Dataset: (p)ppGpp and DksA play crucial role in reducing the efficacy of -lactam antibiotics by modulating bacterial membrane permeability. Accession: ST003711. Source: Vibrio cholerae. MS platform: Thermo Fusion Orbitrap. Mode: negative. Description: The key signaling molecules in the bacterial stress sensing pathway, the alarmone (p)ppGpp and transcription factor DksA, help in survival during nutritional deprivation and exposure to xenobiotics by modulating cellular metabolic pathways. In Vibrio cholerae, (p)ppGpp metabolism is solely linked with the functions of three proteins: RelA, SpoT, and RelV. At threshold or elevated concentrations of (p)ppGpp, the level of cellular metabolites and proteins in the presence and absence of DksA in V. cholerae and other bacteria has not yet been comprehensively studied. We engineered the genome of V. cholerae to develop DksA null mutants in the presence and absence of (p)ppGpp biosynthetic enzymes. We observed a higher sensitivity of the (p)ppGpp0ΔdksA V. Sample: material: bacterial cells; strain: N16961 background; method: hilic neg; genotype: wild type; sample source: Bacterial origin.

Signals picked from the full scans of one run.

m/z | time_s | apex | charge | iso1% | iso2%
259.1301 | 358 | 4.0e4 | - | - | -
245.9712 | 358 | 3.9e4 | - | - | -
72.9929 | 358 | 3.9e4 | - | - | -
183.9707 | 358 | 3.8e4 | - | - | -
141.0556 | 358 | 3.4e4 | - | - | -
185.0455 | 358 | 3.2e4 | - | - | -
267.0182 | 358 | 3.0e4 | - | - | -
234.0620 | 358 | 2.8e4 | - | - | -
829.0397 | 358 | 2.5e4 | - | - | -
127.0399 | 358 | 2.2e4 | - | - | -
200.0565 | 358 | 1.9e4 | - | - | -
261.9869 | 358 | 1.8e4 | - | - | -
373.1003 | 358 | 1.7e4 | - | - | -
332.1465 | 358 | 1.5e4 | - | - | -
134.8660 | 358 | 1.5e4 | - | - | -
129.0322 | 358 | 1.3e4 | - | - | -
264.0727 | 358 | 1.2e4 | - | - | -
346.1622 | 358 | 1.1e4 | - | - | -
302.1360 | 358 | 9.6e3 | - | - | -
766.1081 | 358 | 9.5e3 | - | - | -
373.1732 | 358 | 6.4e3 | - | - | -
171.0298 | 360 | 4.7e4 | - | - | -
181.9859 | 360 | 4.0e4 | - | - | -
791.0840 | 360 | 3.8e4 | - | - | -
352.9970 | 360 | 3.0e4 | - | - | -
134.8646 | 360 | 2.3e4 | - | - | -
248.0777 | 360 | 2.0e4 | - | - | -
123.9020 | 360 | 1.9e4 | - | - | -
133.0289 | 360 | 1.8e4 | - | - | -
136.9644 | 360 | 1.4e4 | - | - | -
356.9919 | 360 | 1.2e4 | - | - | -
415.1838 | 360 | 1.1e4 | - | - | -
318.1308 | 360 | 1.1e4 | - | - | -
359.1574 | 360 | 7.3e3 | - | - | -
214.0333 | 360 | 7.1e3 | - | - | -
99.0450 | 360 | 6.9e3 | - | - | -
213.1497 | 360 | 6.7e3 | - | - | -
125.8998 | 360 | 6.0e3 | - | - | -
358.1440 | 361 | 5.0e4 | 2 | 31 | -
281.9694 | 361 | 4.9e4 | - | - | -
